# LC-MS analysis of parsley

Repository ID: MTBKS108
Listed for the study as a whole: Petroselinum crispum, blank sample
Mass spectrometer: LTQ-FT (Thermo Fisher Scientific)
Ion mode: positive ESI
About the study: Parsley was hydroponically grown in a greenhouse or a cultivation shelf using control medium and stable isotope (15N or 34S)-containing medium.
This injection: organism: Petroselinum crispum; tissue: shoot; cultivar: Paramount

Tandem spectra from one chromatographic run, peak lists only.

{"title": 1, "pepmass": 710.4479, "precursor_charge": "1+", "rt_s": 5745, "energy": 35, "mz_values": [199.820, 199.825, 293.189, 293.284, 293.308, 303.066, 303.121, 315.744, 351.361, 379.238, 379.289, 379.386, 423.980, 449.418, 502.316, 526.322, 574.746, 583.586, 602.872, 611.085, 611.227, 611.430, 611.724, 613.757, 664.229, 664.396, 690.483, 690.613], "intensity_values": [279, 264, 285, 344, 263, 277, 253, 750, 353, 316, 275, 293, 307, 265, 1000, 261, 308, 268, 665, 279, 282, 432, 294, 298, 274, 301, 286, 285]}

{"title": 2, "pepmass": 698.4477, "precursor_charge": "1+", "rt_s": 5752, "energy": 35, "mz_values": [257.281, 279.351, 334.883, 381.080, 436.517, 454.212, 454.349, 465.379, 480.248, 480.375, 497.465, 502.314, 552.549, 581.780, 607.722, 607.896, 608.398, 638.482, 647.790, 648.034, 648.177, 650.095, 650.195, 666.152, 666.765], "intensity_values": [500, 308, 584, 345, 236, 220, 244, 301, 292, 204, 324, 711, 1000, 225, 246, 302, 233, 274, 231, 245, 335, 329, 380, 231, 387]}

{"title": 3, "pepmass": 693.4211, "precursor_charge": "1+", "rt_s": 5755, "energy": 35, "mz_values": [266.277, 315.694, 315.729, 315.740, 379.760, 380.959, 385.312, 400.036, 409.279, 409.329, 498.471, 526.297, 526.432, 552.529, 552.588, 581.760, 601.709, 601.752, 601.825, 614.117, 644.526, 644.719, 650.161], "intensity_values": [195, 242, 281, 241, 180, 277, 222, 235, 323, 282, 250, 197, 185, 1000, 226, 199, 229, 250, 212, 206, 288, 201, 212]}

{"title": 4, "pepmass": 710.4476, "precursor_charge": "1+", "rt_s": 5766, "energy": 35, "mz_values": [204.210, 204.223, 211.858, 334.870, 404.699, 417.502, 420.041, 420.174, 420.215, 425.026, 452.050, 452.757, 452.810, 452.840, 509.854, 509.973, 510.103, 599.504, 613.861, 614.034, 649.904, 650.149, 664.363, 664.549, 694.964], "intensity_values": [105, 80, 98, 308, 90, 103, 85, 97, 127, 241, 102, 106, 98, 100, 131, 94, 170, 1000, 140, 111, 110, 100, 106, 119, 162]}

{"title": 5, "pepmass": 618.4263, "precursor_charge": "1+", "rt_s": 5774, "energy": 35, "mz_values": [216.887, 221.022, 227.832, 273.193, 273.211, 284.342, 285.753, 334.873, 356.031, 357.208, 390.443, 401.679, 401.779, 431.064, 437.427, 442.033, 444.443, 449.362, 449.542, 502.309, 515.173, 515.340, 526.349, 552.543, 555.947, 564.460, 568.387, 581.590], "intensity_values": [312, 278, 223, 234, 219, 224, 419, 469, 244, 215, 367, 187, 197, 280, 242, 873, 206, 315, 241, 611, 194, 352, 180, 1000, 227, 223, 198, 183]}

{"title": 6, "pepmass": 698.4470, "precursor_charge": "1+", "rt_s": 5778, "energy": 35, "mz_values": [206.209, 292.733, 292.755, 334.792, 334.870, 356.393, 358.724, 420.334, 420.444, 424.952, 425.024, 436.655, 500.955, 501.359, 538.158, 552.267, 552.529, 581.351, 613.410, 645.524, 649.923, 650.017, 664.475], "intensity_values": [119, 87, 122, 76, 327, 81, 120, 84, 78, 134, 160, 90, 76, 1000, 127, 105, 508, 91, 75, 85, 144, 209, 90]}

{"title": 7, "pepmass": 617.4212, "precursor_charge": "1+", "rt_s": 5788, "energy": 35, "mz_values": [159.136, 182.781, 182.785, 319.828, 334.869, 337.331, 342.761, 352.738, 356.366, 386.696, 400.063, 400.244, 454.403, 454.450, 454.518, 467.033, 467.169, 480.182, 480.308, 490.288, 490.419, 542.321, 542.522, 542.559, 552.525, 558.078, 599.407, 599.481], "intensity_values": [210, 162, 182, 176, 582, 192, 218, 199, 157, 238, 233, 166, 188, 219, 246, 276, 227, 194, 271, 302, 209, 164, 193, 204, 770, 178, 1000, 226]}

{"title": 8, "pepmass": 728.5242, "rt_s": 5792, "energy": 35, "mz_values": [224.031, 228.125, 255.861, 273.710, 307.305, 311.837, 315.753, 324.197, 334.889, 381.058, 381.938, 415.739, 415.990, 418.106, 418.266, 429.944, 430.015, 471.558, 481.431, 483.860, 533.443, 543.251, 552.548, 574.296, 580.862, 581.596, 609.594, 671.428], "intensity_values": [212, 232, 213, 213, 404, 258, 376, 247, 367, 465, 257, 239, 237, 224, 221, 228, 254, 263, 271, 381, 220, 287, 1000, 302, 218, 431, 216, 255]}

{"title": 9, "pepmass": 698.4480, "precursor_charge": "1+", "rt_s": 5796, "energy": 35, "mz_values": [213.054, 244.126, 271.872, 271.908, 275.711, 323.744, 334.789, 334.873, 351.667, 351.758, 418.797, 418.888, 425.031, 447.256, 447.290, 460.388, 460.448, 492.562, 547.414, 547.711, 552.614, 553.033, 581.342, 609.462, 609.601, 690.147, 690.261, 690.828], "intensity_values": [496, 367, 300, 269, 592, 388, 318, 1000, 301, 333, 331, 296, 498, 562, 539, 276, 723, 368, 265, 431, 264, 574, 359, 284, 453, 335, 257, 316]}

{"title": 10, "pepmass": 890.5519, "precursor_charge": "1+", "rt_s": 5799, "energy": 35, "mz_values": [239.009, 290.722, 296.108, 381.052, 460.400, 460.446, 502.303, 526.010, 526.352, 552.522, 571.483, 581.239, 581.315, 601.407, 637.474, 641.667, 641.814, 686.080, 690.068, 690.649, 706.893, 707.379, 736.695, 805.290, 805.889, 845.366, 851.057, 851.257], "intensity_values": [349, 249, 222, 330, 236, 188, 383, 172, 240, 968, 184, 217, 168, 164, 236, 185, 199, 219, 275, 1000, 166, 171, 914, 205, 197, 192, 328, 288]}

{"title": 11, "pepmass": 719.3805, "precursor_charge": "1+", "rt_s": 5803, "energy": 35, "mz_values": [215.255, 230.225, 230.249, 230.741, 257.211, 258.827, 320.807, 327.734, 334.878, 361.764, 361.823, 381.071, 431.669, 447.891, 468.518, 468.562, 488.445, 512.060, 555.661, 555.832, 566.608, 581.649, 584.422, 613.158, 613.624, 613.904, 649.754, 650.083], "intensity_values": [194, 207, 193, 157, 195, 292, 175, 161, 563, 178, 268, 555, 248, 171, 243, 195, 169, 324, 215, 159, 163, 307, 1000, 203, 208, 194, 192, 375]}

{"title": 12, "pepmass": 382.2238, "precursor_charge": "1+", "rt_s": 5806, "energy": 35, "mz_values": [98.904, 105.076, 128.853, 128.858, 139.938, 166.140, 200.066, 227.903, 236.288, 283.716, 320.821, 334.811, 334.866, 351.196, 351.276, 376.238, 376.307], "intensity_values": [425, 694, 315, 491, 361, 330, 658, 392, 314, 311, 370, 418, 1000, 464, 377, 390, 450]}
